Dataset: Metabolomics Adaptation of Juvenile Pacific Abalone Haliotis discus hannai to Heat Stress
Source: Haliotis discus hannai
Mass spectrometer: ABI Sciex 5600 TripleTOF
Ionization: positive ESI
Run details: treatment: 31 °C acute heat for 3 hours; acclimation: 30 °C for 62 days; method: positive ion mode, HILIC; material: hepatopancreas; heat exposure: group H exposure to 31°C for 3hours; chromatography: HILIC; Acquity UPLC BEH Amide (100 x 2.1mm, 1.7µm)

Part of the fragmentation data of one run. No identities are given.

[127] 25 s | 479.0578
mz = [475.3243, 271.0378, 392.1961, 219.0286, 243.0262, 259.0664, 273.0288, 282.0605, 285.0349, 389.0410, 331.1089, 337.2408, 349.2424, 353.0211, 353.3300, 358.1033, 359.1199, 360.1726, 363.2086, 367.1400, 373.2206, 373.3455, 380.2932, 381.3188, 391.0392, 392.0820, 393.2487, 394.1410, 399.1900, 399.3023, 406.0984, 409.0489, 415.1335, 427.2664, 433.0546, 437.0467];
intensity = [100, 40, 40, 20, 20, 20, 20, 20, 20, 20, 17, 17, 17, 17, 17, 17, 17, 17, 17, 17, 17, 17, 17, 17, 17, 17, 17, 17, 17, 17, 17, 17, 17, 17, 17, 17];

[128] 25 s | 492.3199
mz = [363.1630, 419.2294, 307.1171, 475.2937, 479.3032, 89.0613, 99.1201, 105.0775, 109.1011, 111.0487, 119.0865, 123.0821, 132.0804, 133.0885, 146.0679, 150.1810, 175.1132, 191.1831, 196.0990, 207.0777, 208.9971, 219.1139, 313.2450, 316.1442, 323.0501, 361.1493, 362.1434, 369.3458, 394.3419, 396.2138, 399.2939, 404.3247, 412.0642, 415.0820, 416.3112, 417.0340];
intensity = [100, 67, 33, 33, 33, 29, 29, 29, 29, 29, 29, 29, 29, 29, 29, 29, 29, 29, 29, 29, 29, 29, 29, 29, 29, 29, 29, 29, 29, 29, 29, 29, 29, 29, 29, 29];

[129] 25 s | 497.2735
mz = [133.0869, 283.1708, 89.0599, 465.2405, 57.0742, 177.1236, 178.1237, 239.1468, 240.1017, 284.1720, 363.1550, 382.1892, 419.2380, 497.2724, 85.0287, 87.0477, 88.0971, 123.1226, 134.0939, 142.9512, 144.0572, 149.0414, 307.1146, 318.1161, 321.2820, 334.1357, 346.0641, 346.8724, 365.3193, 381.1652, 384.3929, 390.1810, 399.3135, 414.9732, 417.1144, 418.1884];
intensity = [100, 100, 67, 67, 33, 33, 33, 33, 33, 33, 33, 33, 33, 33, 29, 29, 29, 29, 29, 29, 29, 29, 29, 29, 29, 29, 29, 29, 29, 29, 29, 29, 29, 29, 29, 29];

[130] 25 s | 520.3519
mz = [86.1011, 89.0613, 133.0820, 251.0479, 377.1947, 419.2294, 503.2915, 59.0627, 87.0490, 99.1215, 109.1114, 121.1023, 148.0754, 159.0905, 165.9134, 167.1084, 172.1026, 189.1251, 205.0685, 228.1264, 245.0436, 261.0721, 272.1958, 273.1635, 282.0487, 283.1850, 284.0819, 288.0201, 304.0808, 305.0789, 326.9769, 332.1966, 357.2343, 363.1711, 371.2360, 387.2470];
intensity = [100, 100, 50, 50, 50, 50, 50, 43, 43, 43, 43, 43, 43, 43, 43, 43, 43, 43, 43, 43, 43, 43, 43, 43, 43, 43, 43, 43, 43, 43, 43, 43, 43, 43, 43, 43];

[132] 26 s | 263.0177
mz = [220.9907, 78.9765, 149.0321, 207.0889, 216.9919, 235.0316, 46.0633, 68.9924, 71.9734, 73.0203, 86.0267, 96.0423, 97.0571, 105.0638, 107.0783, 111.0433, 113.0529, 116.9861, 119.0378, 125.0308, 127.0248, 128.0563, 138.0506, 147.0812, 148.0440, 150.0030, 151.0322, 153.0038, 159.1036, 160.8988, 165.0498, 179.9061, 189.0804, 190.0633, 192.9920, 201.0389];
intensity = [100, 50, 50, 50, 50, 50, 43, 43, 43, 43, 43, 43, 43, 43, 43, 43, 43, 43, 43, 43, 43, 43, 43, 43, 43, 43, 43, 43, 43, 43, 43, 43, 43, 43, 43, 43];

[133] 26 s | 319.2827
mz = [157.0498, 179.1097, 129.0186, 139.0019, 151.0848, 239.0990, 263.0284, 301.9453, 57.0763, 59.0519, 71.0876, 72.0839, 73.0680, 76.0455, 83.0538, 84.0248, 88.0549, 97.0631, 98.0235, 101.0630, 113.0867, 114.0662, 124.0819, 125.0983, 172.1229, 175.0704, 195.0320, 196.1246, 197.0388, 201.1372, 202.0630, 214.0287, 217.0863, 222.9727, 223.1658, 228.0775];
intensity = [100, 100, 50, 50, 50, 50, 50, 50, 43, 43, 43, 43, 43, 43, 43, 43, 43, 43, 43, 43, 43, 43, 43, 43, 43, 43, 43, 43, 43, 43, 43, 43, 43, 43, 43, 43];

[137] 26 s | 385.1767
mz = [59.0508, 322.2399, 57.0742, 123.1226, 165.0945, 196.1305, 210.1485, 223.1091, 285.1156, 288.0631, 305.0716, 334.1254, 340.2357, 350.2121, 67.0599, 73.0548, 81.0743, 87.0307, 94.0698, 99.0795, 270.1825, 276.7940, 280.1332, 281.1078, 283.1093, 284.0298, 284.2620, 289.0967, 290.1346, 293.0478, 295.2047, 298.0679, 299.6811, 304.0906, 306.1377, 307.1196];
intensity = [100, 100, 50, 50, 50, 50, 50, 50, 50, 50, 50, 50, 50, 50, 43, 43, 43, 43, 43, 43, 43, 43, 43, 43, 43, 43, 43, 43, 43, 43, 43, 43, 43, 43, 43, 43];

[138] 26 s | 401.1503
mz = [74.1011, 385.1620, 60.0474, 174.9942, 239.0338, 251.1236, 277.1401, 385.2778, 67.0576, 70.0664, 73.0452, 87.0490, 94.0670, 110.0794, 114.0917, 119.0911, 121.1023, 128.0690, 133.0853, 137.0521, 138.0592, 139.0748, 140.0177, 228.1582, 241.1590, 248.0865, 250.1870, 258.1331, 259.0506, 259.1682, 281.2728, 288.0655, 293.1969, 294.0759, 298.2086, 315.9068];
intensity = [100, 100, 50, 50, 50, 50, 50, 50, 43, 43, 43, 43, 43, 43, 43, 43, 43, 43, 43, 43, 43, 43, 43, 43, 43, 43, 43, 43, 43, 43, 43, 43, 43, 43, 43, 43];

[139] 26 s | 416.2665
mz = [89.0599, 85.1026, 129.0569, 151.0986, 45.0332, 57.0753, 59.0540, 71.0876, 101.0644, 111.0502, 127.1531, 133.0901, 202.0670, 319.2852, 60.0681, 99.1201, 102.1282, 109.0248, 112.0371, 118.0872, 121.0683, 134.0614, 135.0835, 148.1182, 245.0546, 257.2489, 274.0816, 284.2572, 287.0598, 297.1298, 303.0891, 306.0935, 307.1467, 308.1326, 318.1337, 321.1359];
intensity = [100, 67, 67, 67, 33, 33, 33, 33, 33, 33, 33, 33, 33, 33, 29, 29, 29, 29, 29, 29, 29, 29, 29, 29, 29, 29, 29, 29, 29, 29, 29, 29, 29, 29, 29, 29];

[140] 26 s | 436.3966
mz = [46.0660, 129.0601, 89.0586, 231.1032, 280.1191, 83.0525, 87.0464, 99.0991, 113.1376, 122.0227, 138.0245, 151.0519, 155.0696, 158.0464, 190.0984, 202.1369, 211.1234, 216.0399, 217.1236, 223.1427, 229.1633, 243.2124, 251.0524, 252.1223, 253.1408, 256.1344, 270.2356, 272.0938, 273.0822, 274.1375, 276.1421, 301.2107, 313.0361, 313.2673, 338.2066, 342.1228];
intensity = [100, 100, 50, 50, 50, 43, 43, 43, 43, 43, 43, 43, 43, 43, 43, 43, 43, 43, 43, 43, 43, 43, 43, 43, 43, 43, 43, 43, 43, 43, 43, 43, 43, 43, 43, 43];

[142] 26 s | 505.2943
mz = [279.0970, 407.3227, 408.3329, 109.1011, 488.2760, 45.0370, 97.1018, 116.0483, 165.0692, 245.0458, 263.0854, 281.0489, 83.0897, 89.0599, 93.0707, 120.0946, 223.0797, 293.1512, 297.0716, 317.1244, 332.1556, 336.1320, 337.1479, 348.1613, 362.0659, 363.1844, 364.2994, 371.0302, 373.3400, 375.1832, 389.1103, 395.1767, 404.1778, 415.0247, 418.9877, 425.3949];
intensity = [100, 100, 100, 67, 67, 33, 33, 33, 33, 33, 33, 33, 29, 29, 29, 29, 29, 29, 29, 29, 29, 29, 29, 29, 29, 29, 29, 29, 29, 29, 29, 29, 29, 29, 29, 29];

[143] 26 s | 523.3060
mz = [245.0546, 89.0613, 165.0963, 187.1072, 279.0993, 285.0681, 488.1580, 108.0644, 123.1195, 125.0668, 131.9142, 137.1344, 141.1257, 142.9310, 160.0917, 169.1162, 302.9962, 322.1264, 328.1647, 334.0895, 351.1542, 360.2286, 381.1268, 386.1996, 390.2615, 393.1958, 403.1417, 404.1976, 408.3244, 422.1347, 427.3215, 431.2288, 441.1250, 443.3266, 449.0168, 453.1803];
intensity = [100, 50, 50, 50, 50, 50, 50, 43, 43, 43, 43, 43, 43, 43, 43, 43, 43, 43, 43, 43, 43, 43, 43, 43, 43, 43, 43, 43, 43, 43, 43, 43, 43, 43, 43, 43];

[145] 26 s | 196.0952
mz = [137.0453, 45.0334, 91.0480, 119.0454, 59.0386, 81.0390, 89.0572, 95.0519, 96.0354, 110.0844, 136.0027, 43.0168, 55.0529, 61.0640, 68.0421, 70.0575, 73.0588, 74.0554, 75.0370, 79.0439, 98.0578, 107.0463, 109.0650, 111.0345, 121.0763, 124.0319, 126.0006, 133.0219, 151.1134, 160.0746, 167.9801, 178.0300, 180.0626, 181.0899];
intensity = [100, 67, 67, 67, 33, 33, 33, 33, 33, 33, 33, 29, 29, 29, 29, 29, 29, 29, 29, 29, 29, 29, 29, 29, 29, 29, 29, 29, 29, 29, 29, 29, 29, 29];

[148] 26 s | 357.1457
mz = [96.0440, 114.0902, 209.1678, 57.0742, 86.0972, 87.0451, 88.0457, 101.0659, 128.0801, 147.1194, 162.0714, 185.0924, 260.0717, 264.8731, 275.9880, 277.1003, 310.1933, 322.2575, 340.2565, 43.0590, 59.0508, 71.0852, 213.1127, 215.9862, 218.0564, 224.1346, 227.1786, 228.1879, 231.1417, 244.0877, 255.1727, 259.0868, 261.0811, 269.2017, 272.1796, 275.1062];
intensity = [100, 100, 100, 50, 50, 50, 50, 50, 50, 50, 50, 50, 50, 50, 50, 50, 50, 50, 50, 43, 43, 43, 43, 43, 43, 43, 43, 43, 43, 43, 43, 43, 43, 43, 43, 43];

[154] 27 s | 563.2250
mz = [545.2208, 501.2224, 563.2271, 195.1242, 265.1064, 321.0579, 327.1014, 385.3026, 465.2769, 477.2165, 521.2098, 535.2134, 548.2997, 391.0920, 398.2191, 414.1635, 418.1281, 423.2325, 425.0384, 427.9725, 430.0944, 432.0930, 432.5079, 441.1397, 446.9674, 447.3121, 458.2140, 460.5030, 461.2179, 461.6919, 465.0405, 466.1412, 471.1302, 475.0885, 475.2202, 483.0825];
intensity = [100, 67, 67, 33, 33, 33, 33, 33, 33, 33, 33, 33, 33, 29, 29, 29, 29, 29, 29, 29, 29, 29, 29, 29, 29, 29, 29, 29, 29, 29, 29, 29, 29, 29, 29, 29];

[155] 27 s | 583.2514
mz = [448.1834, 583.2519, 420.1938, 541.2381, 155.1082, 404.1976, 446.1834, 555.2581];
intensity = [100, 40, 6, 6, 4, 4, 4, 4];

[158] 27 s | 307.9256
mz = [262.8409, 101.0498, 43.0159, 97.0530, 111.0315, 115.0623, 149.0116, 170.0646, 185.0980, 192.0386, 45.0287, 46.0623, 57.0262, 75.0175, 86.0854, 86.9978, 91.0440, 95.0369, 98.9672, 116.0442, 119.0776, 125.0434, 129.0760, 131.0568, 142.0734, 155.9449, 165.0462, 172.0642, 219.0273, 221.0764, 228.0420, 245.1404, 248.3144, 262.0418, 263.1577, 289.9272];
intensity = [100, 80, 20, 20, 20, 20, 20, 20, 20, 20, 17, 17, 17, 17, 17, 17, 17, 17, 17, 17, 17, 17, 17, 17, 17, 17, 17, 17, 17, 17, 17, 17, 17, 17, 17, 17];

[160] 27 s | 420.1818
mz = [312.0845, 272.0567, 420.1794, 71.0888, 91.0576, 105.0717, 119.0911, 178.1293, 252.0643, 268.0639, 286.0750, 294.0783, 340.1269, 351.1147, 67.0553, 81.0693, 93.0747, 133.0820, 145.0980, 147.1228, 149.0260, 161.1317, 226.0553, 238.0484, 239.0577, 240.0647, 242.0392, 254.0493, 256.0624, 266.0728, 354.1520, 360.1459, 245.1734, 246.0323, 246.9987, 249.1035];
intensity = [100, 54, 54, 27, 27, 27, 27, 27, 27, 27, 27, 27, 27, 27, 13, 13, 13, 13, 13, 13, 13, 13, 13, 13, 13, 13, 13, 13, 13, 13, 13, 13, 12, 12, 12, 12];

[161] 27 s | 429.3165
mz = [429.3224, 312.0970, 177.0675, 420.1938, 43.0599, 73.0692, 74.0696, 83.0884, 88.0536, 95.0769, 101.0616, 103.0633, 103.9626, 117.0389, 123.0805, 127.0754, 133.1031, 151.0744, 159.1153, 161.0016, 162.0535, 163.1107, 218.0564, 228.1327, 230.1642, 257.0911, 261.1492, 266.0752, 267.9489, 272.0660, 281.1290, 288.0798, 288.1823, 298.0776, 303.1454, 306.2484];
intensity = [100, 50, 25, 25, 21, 21, 21, 21, 21, 21, 21, 21, 21, 21, 21, 21, 21, 21, 21, 21, 21, 21, 21, 21, 21, 21, 21, 21, 21, 21, 21, 21, 21, 21, 21, 21];

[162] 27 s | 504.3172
mz = [407.3312, 133.0853, 239.1446, 429.3050, 57.0753, 151.0951, 177.1217, 213.2276, 257.2534, 71.0900, 85.1026, 89.0639, 120.0808, 201.0396, 240.1191, 262.0607, 504.3229, 73.0332, 141.0990, 285.0420, 299.0562, 308.9397, 309.2733, 319.2852, 324.0966, 326.9566, 327.9585, 338.0981, 350.2279, 351.1200, 363.3050, 367.9778, 383.2724, 397.1990, 398.1518, 413.0946];
intensity = [100, 50, 30, 30, 20, 20, 20, 20, 20, 10, 10, 10, 10, 10, 10, 10, 10, 8, 8, 8, 8, 8, 8, 8, 8, 8, 8, 8, 8, 8, 8, 8, 8, 8, 8, 8];

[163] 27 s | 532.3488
mz = [143.0167, 407.3425, 435.3708, 452.2056, 55.0217, 161.0229, 177.1068, 209.0865, 239.1620, 290.1203, 151.0882, 165.0963, 165.9568, 169.1985, 175.0965, 257.2444, 306.1648, 306.3050, 308.7051, 309.0435, 313.1007, 327.0176, 329.2016, 330.9121, 335.1486, 350.2410, 353.2825, 362.1060, 367.1103, 377.1319, 383.8972, 384.9166, 399.3163, 405.2464, 424.1755, 439.9039];
intensity = [100, 67, 67, 67, 33, 33, 33, 33, 33, 33, 29, 29, 29, 29, 29, 29, 29, 29, 29, 29, 29, 29, 29, 29, 29, 29, 29, 29, 29, 29, 29, 29, 29, 29, 29, 29];

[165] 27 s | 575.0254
mz = [281.9802, 161.0051, 299.0076, 371.2252, 133.0901, 156.0476, 177.1124, 283.1732, 333.0834, 57.9064, 109.1040, 143.9830, 145.0557, 150.0519, 166.1361, 167.0848, 180.0814, 183.0828, 185.0408, 187.1725, 214.1233, 221.1425, 366.2734, 369.1352, 376.1665, 381.1954, 388.0411, 399.2012, 416.1277, 420.1765, 421.1651, 444.2887, 473.9405, 475.8392, 476.2439, 477.2749];
intensity = [100, 58, 35, 23, 12, 12, 12, 12, 12, 10, 10, 10, 10, 10, 10, 10, 10, 10, 10, 10, 10, 10, 10, 10, 10, 10, 10, 10, 10, 10, 10, 10, 10, 10, 10, 10];

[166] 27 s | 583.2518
mz = [448.1834, 281.9779, 420.1967, 428.1877, 446.1656, 565.2164, 161.0140, 298.9979, 323.1512, 375.1043, 388.1629, 404.1976, 446.7684, 485.3336, 503.1969, 541.2054, 547.3360, 555.2614, 85.1039, 245.0480, 249.1323, 269.1279, 281.2256, 282.2682, 410.0442, 419.2006, 421.0757, 430.1673, 439.1969, 445.4476, 448.3708, 449.0495, 455.6697, 460.1834, 466.1685, 493.2663];
intensity = [100, 9, 9, 9, 9, 9, 4, 4, 4, 4, 4, 4, 4, 4, 4, 4, 4, 4, 4, 4, 4, 4, 4, 4, 4, 4, 4, 4, 4, 4, 4, 4, 4, 4, 4, 4];

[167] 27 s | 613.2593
mz = [357.0590, 358.0634, 355.0729, 356.0692, 448.1863, 491.0529, 281.0513, 283.0597, 418.0333, 553.2433, 147.0699, 221.0547, 222.1027, 223.0881, 224.0610, 266.9928, 282.0416, 284.0630, 296.1084, 344.0255, 373.0957, 374.0952, 403.9801, 415.0419, 417.0455, 446.1627, 492.0623, 535.1906, 580.0526, 581.2445, 583.2485, 404.1948, 405.8435, 415.2424, 422.1145, 440.9243];
intensity = [100, 80, 33, 33, 33, 25, 16, 16, 16, 16, 8, 8, 8, 8, 8, 8, 8, 8, 8, 8, 8, 8, 8, 8, 8, 8, 8, 8, 8, 8, 8, 7, 7, 7, 7, 7];

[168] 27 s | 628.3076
mz = [133.0885, 177.1142, 415.2509, 583.2485, 222.0965, 357.0670, 358.0634, 89.0613, 101.0588, 223.0902, 268.1191, 284.0441, 355.0756, 356.0719, 448.1596, 553.2367, 613.1479, 613.3394, 57.0785, 300.2238, 309.1843, 455.1239, 459.2825, 462.1630, 468.1761, 474.0813, 476.0753, 484.2909, 490.2933, 492.0592, 503.1496, 508.2595, 513.1819, 522.2016, 523.4033, 541.0910];
intensity = [100, 100, 100, 100, 67, 67, 67, 33, 33, 33, 33, 33, 33, 33, 33, 33, 33, 33, 29, 29, 29, 29, 29, 29, 29, 29, 29, 29, 29, 29, 29, 29, 29, 29, 29, 29];

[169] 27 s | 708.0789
mz = [294.0542, 583.2485, 133.0869, 156.0494, 277.0232, 448.1804, 663.4172, 81.0769, 139.0152, 147.0955, 175.1058, 177.1124, 197.1039, 208.0231, 233.1393, 238.0853, 263.2313, 264.0321, 288.0058, 333.8737, 358.1619, 363.1952, 368.3850, 399.1451, 408.2108, 415.2596, 424.8212, 432.0229, 473.2372, 478.3131, 492.0872, 498.1408, 535.3239, 535.4540, 546.2155, 565.5239];
intensity = [100, 100, 50, 50, 50, 50, 50, 43, 43, 43, 43, 43, 43, 43, 43, 43, 43, 43, 43, 43, 43, 43, 43, 43, 43, 43, 43, 43, 43, 43, 43, 43, 43, 43, 43, 43];

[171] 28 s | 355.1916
mz = [83.0769, 87.0385, 199.0177, 225.0323, 91.0467, 97.0917, 107.0434, 118.0357, 121.0562, 137.1210, 182.0650, 185.0177, 196.1084, 57.0602, 123.1025, 129.0601, 139.1391, 145.0890, 204.0888, 206.0629, 210.1740, 211.0938, 212.1507, 213.0337, 222.1432, 227.1643, 234.9540, 235.9394, 240.0583, 243.1314, 247.1223, 257.0501, 261.0374, 266.9691, 269.2101, 270.0984];
intensity = [100, 100, 100, 100, 50, 50, 50, 50, 50, 50, 50, 50, 50, 43, 43, 43, 43, 43, 43, 43, 43, 43, 43, 43, 43, 43, 43, 43, 43, 43, 43, 43, 43, 43, 43, 43];

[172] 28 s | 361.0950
mz = [281.1384, 138.0905, 163.0748, 164.0795, 215.0352, 259.0280, 299.1291, 81.0769, 97.1046, 105.0371, 114.9865, 116.0559, 119.0896, 123.0774, 136.0898, 137.0242, 139.0781, 141.0940, 144.0875, 236.0709, 238.0181, 241.1568, 245.0392, 247.9692, 253.1117, 255.2176, 257.0506, 258.0722, 260.0309, 261.1402, 268.0386, 274.8802, 280.0909, 285.0207, 301.9941, 307.2328];
intensity = [100, 25, 25, 25, 25, 25, 25, 21, 21, 21, 21, 21, 21, 21, 21, 21, 21, 21, 21, 21, 21, 21, 21, 21, 21, 21, 21, 21, 21, 21, 21, 21, 21, 21, 21, 21];

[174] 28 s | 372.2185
mz = [107.0486, 111.0472, 185.0312, 337.1840, 97.1074, 101.0616, 129.0569, 133.0658, 144.0960, 145.1048, 147.0819, 199.0441, 266.9997, 355.1047, 57.0731, 67.0564, 69.0713, 71.0888, 81.0718, 83.0961, 95.0906, 98.0402, 100.1173, 102.0685, 104.0644, 113.1331, 117.0678, 122.0785, 130.0550, 161.0979, 171.0111, 183.1588, 194.0148, 210.1628, 211.0499, 211.1581];
intensity = [100, 100, 100, 100, 67, 67, 67, 67, 67, 67, 67, 67, 67, 67, 33, 33, 33, 33, 33, 33, 33, 33, 33, 33, 33, 33, 33, 33, 33, 33, 33, 33, 33, 33, 33, 33];

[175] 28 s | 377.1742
mz = [89.0626, 45.0370, 133.0836, 185.0312, 195.1183, 228.1348, 243.0854, 257.0708, 359.0613, 71.0911, 81.0693, 178.0918, 245.2108, 248.1108, 249.0813, 253.1028, 260.1963, 263.0010, 266.9515, 272.0822, 274.0374, 277.0910, 281.1266, 282.0676, 282.1856, 283.0455, 292.0791, 295.1009, 296.2705, 297.1031, 301.1546, 303.0989, 313.0584, 314.2531, 317.0268, 318.0660];
intensity = [100, 50, 50, 50, 50, 50, 50, 50, 50, 43, 43, 43, 43, 43, 43, 43, 43, 43, 43, 43, 43, 43, 43, 43, 43, 43, 43, 43, 43, 43, 43, 43, 43, 43, 43, 43];

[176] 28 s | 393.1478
mz = [249.1545, 313.0485, 241.0302, 67.0587, 149.0294, 151.0278, 167.0793, 172.1173, 174.0511, 195.1203, 205.0121, 240.0299, 358.1299, 375.2594, 61.0336, 81.0731, 87.0569, 97.0797, 116.0574, 122.0397, 124.0427, 127.0627, 137.0373, 150.0415, 162.0625, 168.0343, 179.1059, 182.0745, 193.0607, 197.0743, 198.9787, 243.1774, 246.1117, 253.0581, 255.0224, 257.1948];
intensity = [100, 100, 67, 33, 33, 33, 33, 33, 33, 33, 33, 33, 33, 33, 29, 29, 29, 29, 29, 29, 29, 29, 29, 29, 29, 29, 29, 29, 29, 29, 29, 29, 29, 29, 29, 29];

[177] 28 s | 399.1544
mz = [399.1507, 85.1026, 101.0602, 57.0700, 109.0982, 111.0428, 129.0569, 156.0722, 210.1526, 393.1958, 56.9024, 67.9373, 69.0351, 71.0911, 83.0538, 97.0700, 98.9886, 103.0762, 107.0893, 122.0351, 254.1793, 255.1817, 261.1129, 274.2143, 277.1682, 286.0988, 288.2300, 289.2186, 291.0689, 294.1891, 295.0237, 301.0790, 301.2010, 306.8684, 307.1737, 317.1194];
intensity = [100, 40, 40, 20, 20, 20, 20, 20, 20, 20, 17, 17, 17, 17, 17, 17, 17, 17, 17, 17, 17, 17, 17, 17, 17, 17, 17, 17, 17, 17, 17, 17, 17, 17, 17, 17];

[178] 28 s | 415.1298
mz = [373.1663, 253.1095, 383.2009, 399.1507, 399.2882, 74.1011, 103.0548, 107.0515, 111.1154, 114.0932, 119.0834, 129.0601, 135.0802, 144.0488, 147.0802, 157.0992, 165.0908, 191.1034, 206.0436, 209.0276, 210.1465, 225.0887, 241.1524, 248.9194, 281.1384, 283.1377, 288.1108, 291.9302, 293.1199, 301.2863, 310.1215, 317.1219, 326.9642, 335.0662, 344.1714, 352.2294];
intensity = [100, 50, 50, 50, 50, 43, 43, 43, 43, 43, 43, 43, 43, 43, 43, 43, 43, 43, 43, 43, 43, 43, 43, 43, 43, 43, 43, 43, 43, 43, 43, 43, 43, 43, 43, 43];

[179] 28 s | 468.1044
mz = [133.0853, 89.0586, 226.0997, 283.1732, 71.0888, 177.1105, 45.0370, 57.0742, 73.0668, 195.1242, 257.2489, 450.3130, 451.3573, 85.0261, 87.0503, 101.0673, 117.0937, 145.0489, 169.2040, 225.1456, 239.1555, 254.0986, 271.1443, 289.0872, 301.2766, 306.1058, 383.1898, 415.1049, 415.3225, 436.2451, 450.0864, 275.1971, 278.2220, 282.1171, 283.8428, 284.9258];
intensity = [100, 65, 51, 33, 24, 18, 12, 12, 12, 12, 12, 12, 12, 6, 6, 6, 6, 6, 6, 6, 6, 6, 6, 6, 6, 6, 6, 6, 6, 6, 6, 5, 5, 5, 5, 5];

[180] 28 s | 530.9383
mz = [412.9147, 384.9221, 411.9044, 382.9093, 286.0156, 484.9312, 258.0180, 466.9455, 512.9337, 91.0402, 101.0207, 104.9983, 226.0997, 354.9114, 438.9289, 494.8999, 61.0292, 289.0537, 368.9705, 383.9274, 396.9106, 400.9185, 422.8828, 426.9353, 450.9335, 107.0471, 115.0694, 119.0405, 120.0592, 126.1252, 412.7520, 415.8955, 417.7288, 420.0124, 422.0279, 429.1711];
intensity = [100, 72, 32, 25, 12, 12, 9, 9, 9, 6, 6, 6, 6, 6, 6, 6, 3, 3, 3, 3, 3, 3, 3, 3, 3, 3, 3, 3, 3, 3, 3, 3, 3, 3, 3, 3];

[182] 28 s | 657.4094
mz = [414.1835, 565.2432, 468.3282, 485.2253, 621.3139, 280.7286, 282.1266, 286.9836, 289.2138, 492.2369, 497.1941, 501.0431, 501.2003, 504.2503, 505.2195, 506.1107, 513.1692, 516.1691, 520.1933, 523.2040, 524.4841, 532.1747, 532.3790, 533.6248, 535.1938, 537.2602, 541.3100, 545.5424, 547.2341, 558.2688, 562.5802, 565.5004, 571.5652, 572.0659, 577.1726, 578.0778];
intensity = [100, 100, 50, 50, 50, 43, 43, 43, 43, 43, 43, 43, 43, 43, 43, 43, 43, 43, 43, 43, 43, 43, 43, 43, 43, 43, 43, 43, 43, 43, 43, 43, 43, 43, 43, 43];

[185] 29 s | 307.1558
mz = [109.1040, 69.0737, 135.1178, 227.1193, 55.0572, 57.0742, 59.0476, 81.0731, 85.1026, 95.0934, 98.9789, 101.0588, 149.0294, 204.0896, 289.0704, 71.0532, 83.0231, 86.0946, 92.0270, 93.0707, 94.0330, 102.1324, 104.9911, 113.0613, 115.0770, 119.9745, 121.0668, 125.9974, 148.8442, 154.0441, 156.1407, 157.0481, 169.0961, 170.1027, 171.0681, 174.0808];
intensity = [100, 67, 67, 67, 33, 33, 33, 33, 33, 33, 33, 33, 33, 33, 33, 29, 29, 29, 29, 29, 29, 29, 29, 29, 29, 29, 29, 29, 29, 29, 29, 29, 29, 29, 29, 29];

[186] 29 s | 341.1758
mz = [258.1151, 279.1298, 73.0500, 251.1348, 323.2522, 126.0636, 136.0701, 137.0225, 198.1549, 210.1791, 223.1238, 226.1440, 281.0324, 57.0381, 112.0565, 114.0602, 115.0604, 185.1306, 186.0917, 193.0685, 194.1165, 196.1325, 202.1869, 211.0356, 213.0779, 217.0863, 228.1900, 231.0990, 234.1059, 236.1097, 240.1736, 247.0473, 253.2548, 254.8877, 255.1503, 262.1153];
intensity = [100, 75, 50, 50, 50, 25, 25, 25, 25, 25, 25, 25, 25, 21, 21, 21, 21, 21, 21, 21, 21, 21, 21, 21, 21, 21, 21, 21, 21, 21, 21, 21, 21, 21, 21, 21];

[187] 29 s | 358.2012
mz = [185.0274, 74.0986, 107.0500, 114.0917, 323.1714, 341.0839, 83.0910, 95.0441, 100.0850, 101.0644, 105.0717, 128.0674, 137.0916, 144.0943, 147.0853, 171.0038, 196.1286, 198.1470, 213.0697, 214.1418, 233.1093, 278.1306, 192.0136, 193.1174, 197.0704, 199.0441, 203.1451, 210.0833, 211.0560, 211.7589, 221.1112, 223.0587, 225.0676, 231.1673, 239.0664, 243.1686];
intensity = [100, 67, 67, 67, 67, 67, 33, 33, 33, 33, 33, 33, 33, 33, 33, 33, 33, 33, 33, 33, 33, 33, 29, 29, 29, 29, 29, 29, 29, 29, 29, 29, 29, 29, 29, 29];

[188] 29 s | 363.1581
mz = [283.0857, 151.0692, 228.1603, 45.0351, 67.0553, 69.0340, 79.0537, 80.0464, 107.0733, 111.1213, 112.1130, 121.0992, 130.1560, 131.0891, 134.0939, 138.0889, 156.1389, 163.1304, 170.0917, 173.1106, 175.9249, 193.0100, 197.0980, 202.0990, 209.0580, 223.1574, 234.7987, 251.0235, 261.0357, 262.0015, 266.0728, 271.0633, 273.0334, 280.0956, 281.8835, 284.1412];
intensity = [100, 50, 50, 43, 43, 43, 43, 43, 43, 43, 43, 43, 43, 43, 43, 43, 43, 43, 43, 43, 43, 43, 43, 43, 43, 43, 43, 43, 43, 43, 43, 43, 43, 43, 43, 43];
